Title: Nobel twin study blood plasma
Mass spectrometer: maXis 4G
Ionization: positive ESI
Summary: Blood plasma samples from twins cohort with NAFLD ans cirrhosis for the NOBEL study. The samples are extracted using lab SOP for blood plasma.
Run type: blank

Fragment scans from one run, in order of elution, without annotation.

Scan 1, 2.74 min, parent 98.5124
M/Z|Abund
87.0050|999
88.0354|66
94.0286|153
96.0083|450
97.0086|101

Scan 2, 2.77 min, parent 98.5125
M/Z|Abund
83.0040|97
86.0071|72
87.0041|999
87.0400|20
88.0278|90
94.0284|51
94.9807|64
96.0102|778
96.9992|44
97.0088|72

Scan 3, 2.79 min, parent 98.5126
M/Z|Abund
77.9975|96
87.0056|999
95.0147|142
96.0074|531
97.0077|73

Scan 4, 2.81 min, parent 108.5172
M/Z|Abund
77.9995|280
82.9960|198
85.0050|78
86.0088|91
87.0042|999
90.9025|77
96.0085|289
96.0381|55
97.0014|114
105.0157|250
105.0378|84
106.0339|61
107.0153|84

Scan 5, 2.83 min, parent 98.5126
M/Z|Abund
77.9989|124
83.9250|47
87.0041|561
96.0097|999

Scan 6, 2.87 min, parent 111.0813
M/Z|Abund
76.0230|132
77.9990|223
85.0314|85
87.0038|999
88.0250|106
90.9487|331
94.0312|129
95.9560|111
96.0091|743
96.1344|60
97.0087|440
99.0114|235
99.9485|91
106.0132|256

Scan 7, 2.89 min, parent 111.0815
M/Z|Abund
85.0116|85
87.0050|999
88.0055|58
88.0241|148
90.0096|72
93.0044|62
94.0270|74
96.0102|602
97.0320|152
99.0158|58
105.0146|72
108.0212|118
109.0202|79
111.0806|268

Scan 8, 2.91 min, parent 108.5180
M/Z|Abund
77.9955|141
82.9971|212
86.0057|77
87.0045|854
95.0116|101
96.0094|999
96.9987|94
98.0141|145
98.9876|57
103.9345|118

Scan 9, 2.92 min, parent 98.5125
M/Z|Abund
76.0162|144
77.9993|624
86.0061|195
86.9253|130
87.0038|999
87.0780|65
95.0126|144
95.9855|119
96.0102|429
97.0006|144

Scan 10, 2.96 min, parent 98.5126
M/Z|Abund
77.9995|256
80.9731|100
81.9359|109
82.9976|103
87.0038|999
87.0586|32
88.0233|168
89.0514|35
94.0260|150
96.0084|521

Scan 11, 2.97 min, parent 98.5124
M/Z|Abund
82.9946|206
84.0364|123
87.0051|725
87.0924|100
88.0057|66
89.9634|66
90.9482|127
94.0497|27
94.0788|25
95.9482|50
96.0091|999

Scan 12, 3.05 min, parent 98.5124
M/Z|Abund
81.9611|135
87.0042|999
88.0058|88
94.0278|102
96.0105|480
97.0103|93

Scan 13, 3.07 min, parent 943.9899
M/Z|Abund
83.0213|149
247.9883|132
284.1191|170
302.0031|191
345.4194|173
370.4475|149
398.3862|156
412.8875|125
413.9081|125
440.9295|139
643.5164|139
689.8192|160
765.8660|125
943.9961|999

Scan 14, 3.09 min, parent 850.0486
M/Z|Abund
208.9246|84
210.9130|80
227.9229|113
228.9006|102
245.9337|91
274.8356|84
319.9338|100
348.9733|109
452.9241|89
480.0490|102
675.9796|136
700.6896|95
807.9989|999
808.9963|143

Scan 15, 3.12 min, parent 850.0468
M/Z|Abund
299.9322|87
337.8000|53
337.9509|63
429.9480|54
543.9800|51
627.4883|67
632.8754|51
675.3065|56
692.1262|48
695.9959|69
701.9072|61
808.0026|999
809.0071|277
850.0468|252

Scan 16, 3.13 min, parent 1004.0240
M/Z|Abund
86.0957|102
304.2612|54
396.8130|48
424.8318|47
436.4159|41
531.3002|43
586.9048|46
773.4651|51
818.0359|42
943.8101|45
943.9888|999
944.9389|43
944.9896|155
947.5835|46

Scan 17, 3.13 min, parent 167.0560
M/Z|Abund
84.9595|999
102.9696|241
111.0816|144
124.0900|126
125.0826|169
125.9859|288
127.0077|140
140.0403|133
147.0457|83
148.9327|155
149.0134|43
149.0464|349
156.9508|90
162.0053|108

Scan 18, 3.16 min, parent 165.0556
M/Z|Abund
84.9591|319
105.0345|194
106.0380|85
115.9601|58
121.0205|53
125.9872|60
127.0527|85
133.0143|74
141.0100|60
149.0294|78
149.0453|112
151.0279|60
155.0197|63
165.0554|999

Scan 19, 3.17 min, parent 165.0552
M/Z|Abund
84.9614|186
101.0184|113
105.0349|208
119.0018|63
125.0949|51
134.9593|79
135.9518|51
138.0257|75
138.9257|65
141.0331|55
142.0390|61
146.9410|57
158.9995|55
165.0561|999

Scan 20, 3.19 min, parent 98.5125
M/Z|Abund
87.0047|999
96.0099|836
97.0096|116

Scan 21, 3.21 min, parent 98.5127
M/Z|Abund
87.0054|999
95.8883|126
96.0096|514
96.0709|49

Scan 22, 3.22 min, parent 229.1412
M/Z|Abund
112.9578|116
131.9300|162
134.9577|143
135.9263|143
139.9982|127
143.0035|120
143.9968|147
163.9428|189
163.9669|309
171.1003|147
186.9570|239
205.0432|127
210.0370|131
229.1418|999

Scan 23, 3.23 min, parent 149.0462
M/Z|Abund
88.9539|99
89.0619|88
91.0549|231
108.9881|70
110.0107|165
120.0238|88
129.0299|213
130.0084|129
133.0155|287
133.9096|176
140.9967|125
141.1318|132
149.0455|999

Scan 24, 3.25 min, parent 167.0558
M/Z|Abund
84.9601|999
116.0202|97
121.0695|78
125.9843|260
128.9867|87
133.0132|206
144.0012|179
144.9938|66
149.0470|367
150.0456|171
151.0238|78
151.0440|91
152.0257|146
167.0558|863

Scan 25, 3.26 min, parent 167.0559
M/Z|Abund
84.9602|456
90.1191|46
102.9702|128
110.9660|39
121.1027|61
124.0833|41
125.9891|304
143.9966|87
146.9669|38
149.0457|494
149.0975|35
151.0264|149
162.0084|77
167.0567|999

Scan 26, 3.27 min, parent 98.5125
M/Z|Abund
77.9974|111
78.9984|108
87.0039|999
88.0013|37
95.0128|93
96.0113|554

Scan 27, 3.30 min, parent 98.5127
M/Z|Abund
86.0058|52
87.0047|999
94.0261|79
96.0094|372
97.0091|79

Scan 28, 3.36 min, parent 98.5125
M/Z|Abund
77.9991|132
79.0199|60
82.9952|62
87.0055|999
96.0120|327
97.0085|62

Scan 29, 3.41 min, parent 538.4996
M/Z|Abund
247.0924|150
284.8076|130
300.0461|123
329.2030|116
355.1884|136
361.0729|147
386.4779|164
404.4806|157
453.9701|126
460.0582|136
498.4946|999
507.4927|396
509.5016|130
509.9843|116

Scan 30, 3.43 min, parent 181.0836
M/Z|Abund
89.0607|291
95.9714|169
96.9360|192
98.0166|220
99.0033|281
113.9634|375
123.0418|291
124.9524|136
141.9585|999
149.0166|178
158.9752|178
159.9674|483
177.9831|202
181.0838|919

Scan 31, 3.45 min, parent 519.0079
M/Z|Abund
140.0749|204
184.8304|171
202.9027|154
298.0261|200
322.8106|154
335.2036|154
342.9132|158
353.1221|179
399.9701|216
451.4992|266
485.1664|191
498.4928|774
507.4952|999
508.0117|362

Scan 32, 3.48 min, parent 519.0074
M/Z|Abund
96.9214|180
180.9132|205
212.9608|129
216.9444|155
250.9854|140
257.9646|129
361.0035|165
422.4598|162
453.4843|165
457.0819|133
498.4995|244
504.9888|162
507.4991|999
516.9999|137

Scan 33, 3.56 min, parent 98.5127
M/Z|Abund
77.9986|268
79.9822|94
87.0049|999
87.1060|47
88.0216|270
90.9486|124
96.0091|240
97.0103|110

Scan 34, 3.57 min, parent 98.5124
M/Z|Abund
76.0148|103
77.9995|97
79.0196|118
80.9760|103
82.9972|99
87.0041|940
92.9502|46
96.0103|999
97.0103|80

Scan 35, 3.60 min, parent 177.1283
M/Z|Abund
96.0442|660
130.9964|931
131.0442|203
131.0838|609
133.9721|677
146.9973|999
149.0232|677
159.1191|525

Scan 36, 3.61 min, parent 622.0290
M/Z|Abund
186.9614|25
227.9261|64
245.9367|41
246.9210|37
329.9617|24
331.9516|46
351.9583|31
393.9704|33
413.9655|25
455.9897|35
540.0070|129
541.5256|23
558.0241|35
622.0291|999

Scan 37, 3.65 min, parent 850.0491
M/Z|Abund
198.9617|79
227.9258|126
246.9151|118
265.0151|81
332.7536|79
341.9729|109
350.8919|81
431.9581|83
675.9528|87
675.9844|131
703.4177|89
808.0011|999
808.1281|92
809.0002|218

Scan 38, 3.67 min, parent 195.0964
M/Z|Abund
84.9556|407
98.9863|836
105.9345|383
110.0639|465
116.9833|488
133.0866|430
135.0462|999
148.0757|546
149.1339|418
152.9527|360
162.0335|453
163.0111|476
170.1087|546
177.0320|465

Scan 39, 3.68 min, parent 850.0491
M/Z|Abund
229.1368|65
237.9772|65
248.9217|58
254.9640|55
282.9397|76
304.1151|53
340.9482|58
493.9085|56
644.1010|55
716.7549|56
720.8514|62
808.0026|999
809.0138|223
850.0568|189

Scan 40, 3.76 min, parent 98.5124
M/Z|Abund
75.0090|170
77.9990|281
79.0189|144
85.0224|148
87.0059|999
90.9523|137
95.0148|141
96.0104|936

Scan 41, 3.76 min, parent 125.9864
M/Z|Abund
82.0684|134
84.9589|999
96.9947|95
101.0198|108
102.9710|235
111.0482|90

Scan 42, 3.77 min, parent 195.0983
M/Z|Abund
95.0485|133
111.0411|105
125.0428|161
134.9611|121
135.0441|291
136.0468|213
138.0634|223
140.9522|99
144.9331|102
151.9444|130
152.1163|118
173.0522|139
182.2160|102
195.0950|999

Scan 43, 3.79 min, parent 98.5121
M/Z|Abund
78.0010|240
82.9944|95
87.0043|999
92.0901|92
96.0094|930
97.0068|90

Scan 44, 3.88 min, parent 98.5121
M/Z|Abund
77.0202|54
79.9440|80
86.0092|83
86.8958|62
87.0044|999
95.0113|145
96.0099|439
97.0015|85

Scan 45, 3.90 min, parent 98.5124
M/Z|Abund
77.9997|465
79.0006|82
79.9964|59
84.9467|67
86.0263|78
87.0043|999
88.0051|133
88.0253|80
90.0051|74
96.0101|871

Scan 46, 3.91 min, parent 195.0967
M/Z|Abund
94.9347|143
113.9647|175
134.9621|161
135.0441|999
139.0723|138
142.0612|189
159.0261|175
166.9355|129
170.9707|147
172.9594|175
172.9917|143
176.0783|184
188.9504|170
193.0886|198

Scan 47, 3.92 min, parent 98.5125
M/Z|Abund
77.9976|113
82.9998|325
86.0062|164
87.0038|999
88.0248|95
96.0099|504
96.0328|126
96.0955|72
97.0073|151

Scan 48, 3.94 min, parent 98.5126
M/Z|Abund
79.0170|170
82.9952|445
87.0060|999
95.0105|226
95.0587|79
96.0110|596
97.0096|128

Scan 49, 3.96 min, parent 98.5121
M/Z|Abund
77.9977|160
86.0077|77
87.0042|900
90.9515|87
91.0302|115
95.0117|108
95.9392|91
96.0099|999
96.0352|89

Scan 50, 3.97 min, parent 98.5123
M/Z|Abund
77.9998|170
85.0243|65
86.0063|74
87.0040|999
88.0046|61
95.0323|61
96.0101|417

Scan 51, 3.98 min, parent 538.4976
M/Z|Abund
234.8721|173
246.9991|164
271.7889|144
320.9306|136
325.2751|214
365.3884|214
419.9470|201
473.9553|140
498.4909|238
498.5365|144
507.4969|999
510.0044|140
525.9682|144
536.9852|156

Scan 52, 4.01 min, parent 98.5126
M/Z|Abund
76.0199|83
78.0002|125
78.9986|80
79.0167|102
80.0461|55
80.0713|49
87.0042|999
88.0244|129
90.9489|152
94.0275|161
96.0088|648
96.0271|131
97.0091|108

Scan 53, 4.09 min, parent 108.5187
M/Z|Abund
77.9977|323
81.9969|96
87.0039|999
90.9037|150
96.0076|400
107.0145|42

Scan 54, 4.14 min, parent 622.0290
M/Z|Abund
125.9891|35
190.9742|29
191.9601|30
202.9786|32
204.9749|32
227.9236|44
309.9480|33
349.9681|33
475.9959|38
477.9842|29
540.0121|121
541.0208|55
558.0220|43
622.0292|999

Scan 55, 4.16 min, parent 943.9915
M/Z|Abund
138.8931|80
266.8578|105
315.1218|85
425.1565|102
462.7387|96
486.9819|77
489.9145|94
512.7677|99
685.8263|91
821.2943|94
834.7269|85
835.8815|80
838.5925|88
943.9937|999

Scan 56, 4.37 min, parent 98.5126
M/Z|Abund
79.9803|114
87.0041|830
88.0083|169
88.0275|47
95.0126|197
96.0089|999

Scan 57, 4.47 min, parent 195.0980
M/Z|Abund
121.1027|187
128.0074|177
134.9602|207
135.0439|999
138.0659|671
143.0378|182
154.0696|247
157.9540|182
163.0393|257
168.0343|192
170.9715|242
172.9863|202
183.0206|182
195.0942|989

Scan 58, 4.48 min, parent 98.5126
M/Z|Abund
77.9994|510
85.9933|56
86.0390|156
87.0036|999
88.0051|99
96.0083|865

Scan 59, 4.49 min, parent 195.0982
M/Z|Abund
109.0685|330
109.1015|287
115.9652|393
135.0428|999
138.1027|361
152.9942|149
158.9724|308
163.0387|532
170.9895|330
180.1098|713
191.0220|585

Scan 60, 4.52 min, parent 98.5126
M/Z|Abund
78.0007|82
82.9973|168
85.0232|72
87.0040|999
88.0045|54
88.0236|77
94.0308|81
96.0103|455
96.0708|20
97.0080|39

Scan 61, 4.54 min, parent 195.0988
M/Z|Abund
80.9486|471
84.9591|471
123.0450|257
131.9937|500
135.0427|885
136.0515|385
138.0695|442
146.9663|599
156.0659|799
163.0403|471
164.0447|471
170.9839|999

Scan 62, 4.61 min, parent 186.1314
M/Z|Abund
84.9608|999
85.0304|221
99.0610|243
101.9858|382
104.0144|174
122.0135|182
127.0953|165
139.0825|235
145.1071|317
146.1052|169
161.9715|248
163.0462|169
163.1109|639
167.1462|187

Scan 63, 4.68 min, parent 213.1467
M/Z|Abund
113.0932|172
125.9809|151
131.9278|116
132.8858|52
133.9285|138
139.0370|181
143.9772|142
143.9936|116
151.9828|172
158.0710|233
170.0454|129
177.1298|198
195.1410|207
213.1429|999

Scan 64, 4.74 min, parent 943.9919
M/Z|Abund
189.0792|73
224.0677|80
402.9059|106
403.0430|98
501.9946|82
555.7523|82
562.6307|108
629.8622|71
663.7780|75
680.9879|69
732.9155|77
751.9487|75
875.8904|75
943.9926|999

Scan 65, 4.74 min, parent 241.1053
M/Z|Abund
113.0422|87
130.9407|116
143.0004|79
175.0236|72
182.9919|82
183.0064|91
186.8348|79
197.0081|89
199.0023|79
204.1201|99
214.0250|94
215.0584|91
219.9486|84
241.1040|999

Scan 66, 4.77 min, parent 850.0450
M/Z|Abund
167.9356|96
338.9848|80
359.0250|80
382.9642|109
515.8549|88
523.9475|88
550.7706|115
675.9772|174
677.0099|109
740.2101|92
808.0020|999
809.0136|441
809.6768|78
850.0488|318

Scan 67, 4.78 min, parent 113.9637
M/Z|Abund
90.9476|372
100.9223|102
111.0109|180
113.9632|999

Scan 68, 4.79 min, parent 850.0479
M/Z|Abund
151.9393|66
153.9837|73
173.9899|110
175.9887|73
227.9218|66
227.9558|58
358.9475|66
561.9731|77
675.9797|133
776.7925|67
781.6523|63
808.0034|999
809.0044|229
850.0452|164

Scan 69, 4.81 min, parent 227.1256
M/Z|Abund
80.9484|125
84.9593|207
111.0724|125
123.0823|129
143.9989|146
161.9677|146
173.9775|108
181.9597|135
184.9546|119
184.9993|125
190.1613|122
204.9674|108
205.0232|156
227.1286|999

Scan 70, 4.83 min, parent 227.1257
M/Z|Abund
115.9689|73
123.0785|78
124.0834|71
145.9307|65
161.9785|129
162.9705|65
163.9481|109
168.9969|67
182.9823|85
200.0965|65
205.9721|78
208.9724|80
209.0544|69
227.1273|999

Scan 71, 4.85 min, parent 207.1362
M/Z|Abund
102.9731|97
107.9258|69
133.0676|72
143.0705|143
146.9996|84
149.0109|88
166.9939|76
179.0198|65
182.1180|82
184.9893|82
188.0673|65
189.1126|76
189.9615|63
207.1390|999

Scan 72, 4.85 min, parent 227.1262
M/Z|Abund
115.9636|94
125.9843|118
128.9524|160
144.9987|120
145.9531|78
167.0171|86
179.9861|84
181.0701|107
181.9561|167
185.0902|86
186.9599|131
191.1447|78
211.1369|133
227.1268|999

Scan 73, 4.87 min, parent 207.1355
M/Z|Abund
85.0619|75
88.9516|93
101.9739|59
125.9827|227
131.9997|118
143.9972|134
145.1037|59
146.1022|99
150.9921|88
161.9984|80
163.1096|67
164.1101|75
167.0310|123
207.1391|999

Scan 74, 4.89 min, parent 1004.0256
M/Z|Abund
229.1172|94
231.1076|83
368.8822|81
440.7849|76
454.8310|74
510.9478|83
578.2947|74
605.6694|110
687.8878|76
772.0988|128
849.2718|74
849.4771|74
943.9861|999
945.0046|226

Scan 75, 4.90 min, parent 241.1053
M/Z|Abund
84.9410|38
119.0837|42
127.0757|40
133.1001|43
139.9622|39
142.9198|41
153.0943|51
157.9782|38
159.9693|207
171.0143|63
185.0857|38
185.9844|41
194.9927|63
241.1057|999

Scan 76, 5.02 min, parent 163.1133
M/Z|Abund
84.9617|103
93.0393|149
107.0489|478
116.9546|100
117.9548|97
118.0421|105
124.0769|108
135.0801|103
138.9902|103
139.9820|111
140.0630|114
143.9976|117
145.0625|103
163.1139|999

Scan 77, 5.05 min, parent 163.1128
M/Z|Abund
89.0407|57
89.9638|56
105.0306|103
107.0448|256
116.9995|95
124.0534|71
135.0493|95
135.0859|143
137.0381|103
137.0562|115
145.0179|71
146.9997|90
156.9423|56
163.1134|999

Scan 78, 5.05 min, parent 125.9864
M/Z|Abund
84.9599|999
109.0472|83

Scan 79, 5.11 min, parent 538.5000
M/Z|Abund
212.9247|199
247.9320|174
250.9160|203
252.9505|169
339.0294|216
403.4330|174
418.7802|182
454.9402|212
496.0339|174
498.4983|538
500.9713|224
507.4983|999
508.0008|241
527.7784|195

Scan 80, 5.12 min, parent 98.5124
M/Z|Abund
86.0064|91
87.0036|999
87.0515|28
89.0189|140
95.0110|79
96.0101|605
97.0117|87

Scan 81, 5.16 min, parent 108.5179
M/Z|Abund
77.9994|194
86.0074|109
87.0043|999
90.9284|78
94.9869|60
96.0090|389
105.0219|85

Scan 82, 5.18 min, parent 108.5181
M/Z|Abund
79.0198|390
81.0700|320
85.0219|350
87.0051|649
95.0081|240
96.0103|999
99.0140|420
105.0163|410

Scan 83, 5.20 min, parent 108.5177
M/Z|Abund
77.9999|305
87.0050|999
95.0109|265
96.0100|363
99.8738|47
104.0174|207

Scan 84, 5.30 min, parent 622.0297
M/Z|Abund
149.9517|33
227.9297|23
245.9350|32
246.9158|26
247.9344|29
267.9436|49
309.9438|23
349.9759|24
413.9775|31
455.9863|38
475.9837|31
540.0061|125
558.0134|44
622.0294|999

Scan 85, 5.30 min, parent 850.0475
M/Z|Abund
184.0288|108
212.1437|94
300.9229|87
350.8958|132
390.9184|87
443.0338|90
741.6818|99
782.8242|94
803.9637|122
807.3893|92
808.0047|999
809.0065|389
847.2006|111
850.0488|351

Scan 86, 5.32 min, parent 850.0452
M/Z|Abund
227.9262|163
245.9492|177
285.9588|149
317.9411|160
349.8034|146
360.4451|149
665.0994|142
675.9769|156
676.9865|146
733.0264|191
777.8607|146
807.9992|999
810.0024|246
850.0418|239

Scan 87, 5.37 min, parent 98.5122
M/Z|Abund
78.0005|79
79.0173|93
81.9591|49
85.0223|220
87.0035|642
88.0049|79
89.0186|95
94.0256|116
96.0095|999
97.0094|188

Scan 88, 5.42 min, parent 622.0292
M/Z|Abund
243.9377|45
246.9832|39
247.9337|39
267.9427|81
269.9378|43
274.9319|43
285.9543|49
353.9595|41
393.9731|68
475.9903|51
477.9841|55
520.8997|40
540.0099|155
622.0325|999

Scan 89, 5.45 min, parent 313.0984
M/Z|Abund
132.9672|116
211.0617|205
212.0252|164
221.0862|130
227.0602|106
254.8657|120
263.0014|161
271.0058|116
275.1609|123
286.9368|205
295.0821|215
304.1351|161
311.0014|106
313.1006|999

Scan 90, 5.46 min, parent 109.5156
M/Z|Abund
83.9973|86
87.0049|999
90.9019|96
96.0116|461
97.0112|182
98.0113|72
99.0146|191
99.9472|55
106.0077|127
108.0023|43

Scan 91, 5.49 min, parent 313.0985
M/Z|Abund
84.9555|143
97.1026|132
101.0645|121
131.9725|185
168.8643|121
175.0062|114
232.9373|143
252.8949|125
268.9857|136
274.0335|125
276.2066|118
284.0999|114
285.9135|128
313.0960|999
